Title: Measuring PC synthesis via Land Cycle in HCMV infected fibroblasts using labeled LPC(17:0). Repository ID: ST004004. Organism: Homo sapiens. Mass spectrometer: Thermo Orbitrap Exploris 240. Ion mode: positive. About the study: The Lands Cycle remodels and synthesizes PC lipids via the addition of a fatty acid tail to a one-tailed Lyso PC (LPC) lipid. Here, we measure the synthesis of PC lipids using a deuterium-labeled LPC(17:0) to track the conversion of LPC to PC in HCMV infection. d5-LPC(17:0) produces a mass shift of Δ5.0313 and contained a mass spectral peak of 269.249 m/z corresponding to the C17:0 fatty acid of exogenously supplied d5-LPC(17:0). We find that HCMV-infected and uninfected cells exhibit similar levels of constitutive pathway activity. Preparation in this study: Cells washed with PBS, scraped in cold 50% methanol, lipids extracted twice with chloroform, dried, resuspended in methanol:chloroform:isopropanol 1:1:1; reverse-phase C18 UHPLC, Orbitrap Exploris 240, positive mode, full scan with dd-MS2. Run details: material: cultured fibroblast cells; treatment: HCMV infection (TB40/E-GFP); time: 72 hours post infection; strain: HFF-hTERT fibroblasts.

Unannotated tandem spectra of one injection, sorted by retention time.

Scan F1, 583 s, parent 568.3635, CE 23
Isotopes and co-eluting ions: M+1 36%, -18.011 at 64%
- 116.856 (76)
- 194.954 (62)
- 336.654 (57)
- 352.247 (67)
- 411.704 (72)
- 432.045 (66)
- 483.275 (100)
- 545.232 (69)

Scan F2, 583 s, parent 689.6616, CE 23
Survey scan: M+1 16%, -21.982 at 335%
- 88.978 (3)
- 133.040 (2)
- 157.895 (2)
- 167.119 (2)
- 206.788 (2)
- 219.809 (3)
- 282.172 (2)
- 348.729 (2)
- 607.301 (2)
- 689.660 (100)

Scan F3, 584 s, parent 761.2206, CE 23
- 184.073 (100)
- 185.076 (7)
- 299.062 (4)

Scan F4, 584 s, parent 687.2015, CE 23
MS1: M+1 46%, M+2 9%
- 89.972 (21)
- 115.088 (23)
- 221.085 (22)
- 239.095 (31)
- 305.816 (21)
- 322.067 (16)
- 355.070 (27)
- 356.069 (53)
- 357.068 (44)
- 358.068 (23)
- 359.029 (22)
- 360.029 (28)
- 361.028 (36)
- 430.090 (75)
- 431.086 (100)
- 432.086 (93)
- 457.265 (18)
- 505.023 (17)
- 552.958 (18)
- 588.505 (22)
- 687.202 (22)

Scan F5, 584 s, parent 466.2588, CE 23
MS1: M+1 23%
- 54.065 (98)
- 64.929 (98)
- 136.987 (100)
- 146.906 (86)
- 231.173 (92)
- 231.225 (99)
- 456.880 (91)

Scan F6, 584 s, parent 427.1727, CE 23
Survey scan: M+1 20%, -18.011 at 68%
- 109.847 (4)
- 256.093 (4)
- 427.172 (100)

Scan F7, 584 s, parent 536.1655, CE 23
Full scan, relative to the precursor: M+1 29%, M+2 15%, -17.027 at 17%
- 64.961 (24)
- 281.051 (50)
- 299.062 (100)
- 299.157 (25)
- 352.946 (25)
- 398.058 (30)
- 471.040 (28)
- 503.105 (51)

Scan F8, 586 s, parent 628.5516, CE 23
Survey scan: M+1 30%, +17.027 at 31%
- 135.996 (50)
- 202.089 (100)
- 389.431 (57)
- 587.522 (57)
- 619.600 (64)

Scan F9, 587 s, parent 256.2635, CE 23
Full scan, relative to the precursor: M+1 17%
- 256.263 (100)

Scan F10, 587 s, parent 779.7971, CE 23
- 184.073 (100)

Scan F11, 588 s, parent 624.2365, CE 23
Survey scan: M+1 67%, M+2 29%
- 90.986 (38)
- 95.074 (39)
- 221.084 (62)
- 239.096 (61)
- 240.269 (41)
- 268.301 (64)
- 295.103 (45)
- 302.070 (44)
- 353.265 (38)
- 498.544 (38)
- 573.348 (42)
- 605.641 (100)
- 606.642 (47)

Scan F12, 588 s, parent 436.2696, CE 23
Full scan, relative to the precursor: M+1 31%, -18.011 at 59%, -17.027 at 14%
- 61.202 (77)
- 66.581 (81)
- 86.159 (92)
- 92.352 (88)
- 101.880 (100)
- 103.149 (79)
- 104.571 (78)
- 117.789 (83)
- 156.776 (83)
- 171.233 (81)
- 239.641 (95)
- 254.800 (94)

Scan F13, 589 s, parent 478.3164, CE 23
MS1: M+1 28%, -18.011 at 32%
- 65.982 (80)
- 142.856 (81)
- 150.817 (100)
- 242.176 (85)

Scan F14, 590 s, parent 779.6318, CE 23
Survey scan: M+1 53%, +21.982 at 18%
- 184.073 (100)
- 779.633 (26)

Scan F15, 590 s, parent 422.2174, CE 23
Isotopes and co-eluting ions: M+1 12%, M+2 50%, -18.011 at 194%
- 68.835 (88)
- 73.398 (94)
- 74.006 (96)
- 108.195 (95)
- 121.250 (93)
- 124.363 (89)
- 162.308 (95)
- 162.850 (100)
- 191.028 (90)
- 196.344 (89)

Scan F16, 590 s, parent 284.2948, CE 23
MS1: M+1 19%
- 284.295 (100)

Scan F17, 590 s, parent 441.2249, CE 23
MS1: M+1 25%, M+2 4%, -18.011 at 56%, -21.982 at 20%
- 141.875 (1)
- 277.067 (1)
- 278.715 (1)
- 441.225 (100)

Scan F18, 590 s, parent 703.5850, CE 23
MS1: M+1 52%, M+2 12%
- 184.073 (2)
- 264.270 (1)
- 413.078 (1)
- 558.565 (1)
- 703.584 (100)

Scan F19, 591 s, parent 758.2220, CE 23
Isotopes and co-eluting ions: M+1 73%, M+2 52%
- 149.045 (12)
- 167.056 (9)
- 184.073 (60)
- 221.084 (20)
- 225.043 (12)
- 239.095 (18)
- 281.051 (30)
- 294.988 (4)
- 295.104 (9)
- 298.367 (4)
- 299.061 (100)
- 341.018 (10)
- 355.070 (38)
- 359.029 (33)
- 415.036 (37)
- 429.088 (48)
- 446.891 (3)
- 489.052 (3)
- 503.107 (53)
- 505.711 (3)
- 544.845 (3)
- 554.265 (4)
- 618.994 (4)
- 758.221 (5)

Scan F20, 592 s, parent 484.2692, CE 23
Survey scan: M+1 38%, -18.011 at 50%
- 60.888 (11)
- 89.060 (12)
- 133.086 (18)
- 137.898 (8)
- 166.111 (10)
- 208.910 (10)
- 399.178 (15)
- 467.358 (20)
- 484.276 (100)

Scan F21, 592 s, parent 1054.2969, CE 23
- 149.045 (11)
- 167.056 (7)
- 221.085 (26)
- 222.085 (4)
- 225.043 (15)
- 239.095 (30)
- 240.096 (5)
- 281.051 (22)
- 282.051 (5)
- 295.104 (10)
- 296.104 (3)
- 299.061 (50)
- 300.061 (19)
- 341.019 (8)
- 355.070 (100)
- 356.071 (42)
- 359.028 (18)
- 360.029 (7)
- 373.080 (3)
- 415.037 (15)
- 416.038 (9)
- 429.089 (34)
- 430.090 (18)
- 491.107 (3)
- 503.108 (11)
- 504.108 (11)

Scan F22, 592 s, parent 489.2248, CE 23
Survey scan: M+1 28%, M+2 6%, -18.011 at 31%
- 63.884 (2)
- 83.971 (2)
- 110.014 (2)
- 202.168 (2)
- 221.927 (2)
- 295.059 (2)
- 377.189 (2)
- 380.957 (2)
- 433.250 (5)
- 446.018 (2)
- 489.226 (100)

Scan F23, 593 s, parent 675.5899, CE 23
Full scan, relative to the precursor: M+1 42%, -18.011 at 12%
- 675.593 (100)

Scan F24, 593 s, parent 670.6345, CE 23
- 79.882 (11)
- 81.893 (10)
- 102.128 (71)
- 142.913 (11)
- 264.890 (12)
- 369.301 (38)
- 381.249 (12)
- 397.332 (22)
- 425.362 (40)
- 453.394 (51)
- 481.425 (72)
- 509.456 (100)
- 579.941 (12)
- 635.594 (13)
- 663.645 (13)

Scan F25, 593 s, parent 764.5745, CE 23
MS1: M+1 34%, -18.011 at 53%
- 102.128 (10)
- 184.073 (100)

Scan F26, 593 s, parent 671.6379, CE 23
- 95.925 (39)
- 102.128 (55)
- 114.847 (35)
- 117.113 (44)
- 257.963 (36)
- 354.328 (39)
- 454.397 (41)
- 482.428 (100)
- 510.457 (84)
- 534.607 (37)
- 551.020 (36)
- 657.604 (39)

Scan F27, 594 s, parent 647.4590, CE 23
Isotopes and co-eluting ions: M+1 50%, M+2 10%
- 441.292 (1)
- 647.459 (100)

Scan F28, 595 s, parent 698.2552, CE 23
- 81.070 (4)
- 102.128 (6)
- 295.104 (5)
- 369.123 (5)
- 397.331 (62)
- 425.362 (16)
- 453.393 (14)
- 481.424 (26)
- 509.456 (100)
- 537.487 (84)

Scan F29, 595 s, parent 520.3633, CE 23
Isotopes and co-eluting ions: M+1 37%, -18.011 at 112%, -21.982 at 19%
- 121.893 (100)
- 269.702 (92)
- 326.963 (89)
- 454.212 (92)

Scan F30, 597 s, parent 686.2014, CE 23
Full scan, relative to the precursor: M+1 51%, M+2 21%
- 73.047 (7)
- 186.049 (5)
- 193.834 (5)
- 221.084 (10)
- 223.081 (8)
- 225.042 (9)
- 239.094 (11)
- 299.062 (6)
- 343.019 (8)
- 355.070 (22)
- 356.071 (20)
- 357.067 (31)
- 359.029 (18)
- 360.030 (11)
- 361.026 (19)
- 384.318 (13)
- 412.351 (5)
- 413.354 (5)
- 429.089 (48)
- 430.090 (35)
- 431.087 (100)
- 491.060 (7)
- 587.497 (7)
- 643.590 (7)
- 686.200 (14)

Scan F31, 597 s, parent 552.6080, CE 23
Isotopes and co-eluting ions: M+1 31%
- 71.479 (47)
- 78.696 (52)
- 80.211 (51)
- 104.283 (46)
- 105.070 (46)
- 150.958 (43)
- 177.764 (46)
- 209.451 (45)
- 496.269 (100)

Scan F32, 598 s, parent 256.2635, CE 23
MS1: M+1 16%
- 256.263 (100)

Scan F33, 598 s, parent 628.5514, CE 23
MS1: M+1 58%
- 169.070 (45)
- 193.035 (40)
- 202.089 (82)
- 343.212 (39)
- 351.937 (41)
- 610.592 (100)

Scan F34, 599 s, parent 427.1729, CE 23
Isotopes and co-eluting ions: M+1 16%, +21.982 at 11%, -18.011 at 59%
- 56.981 (3)
- 60.923 (3)
- 72.084 (3)
- 127.112 (3)
- 220.753 (4)
- 308.198 (3)
- 427.173 (100)

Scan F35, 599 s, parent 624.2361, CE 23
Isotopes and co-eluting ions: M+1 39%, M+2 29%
- 71.011 (72)
- 85.079 (75)
- 295.104 (96)
- 296.046 (100)
- 354.259 (80)
- 423.184 (83)
- 450.991 (79)
- 499.095 (77)

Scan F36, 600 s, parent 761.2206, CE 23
- 184.073 (100)
- 185.077 (4)
- 299.063 (4)
- 300.063 (4)
- 357.069 (3)
- 431.086 (3)
- 463.378 (4)
- 506.107 (4)

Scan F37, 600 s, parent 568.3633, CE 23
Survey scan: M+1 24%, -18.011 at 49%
- 134.937 (51)
- 202.066 (100)
- 254.003 (49)
- 404.259 (48)
- 426.005 (51)
- 563.723 (52)

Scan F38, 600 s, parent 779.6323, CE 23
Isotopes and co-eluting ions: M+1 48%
- 184.073 (100)
- 779.631 (24)

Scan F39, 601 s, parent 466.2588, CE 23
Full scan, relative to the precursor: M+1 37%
- 54.085 (88)
- 101.083 (90)
- 122.945 (92)
- 145.888 (92)
- 172.043 (84)
- 212.815 (91)
- 350.793 (100)
- 426.654 (98)

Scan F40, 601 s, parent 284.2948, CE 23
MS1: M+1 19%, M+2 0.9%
- 284.295 (100)
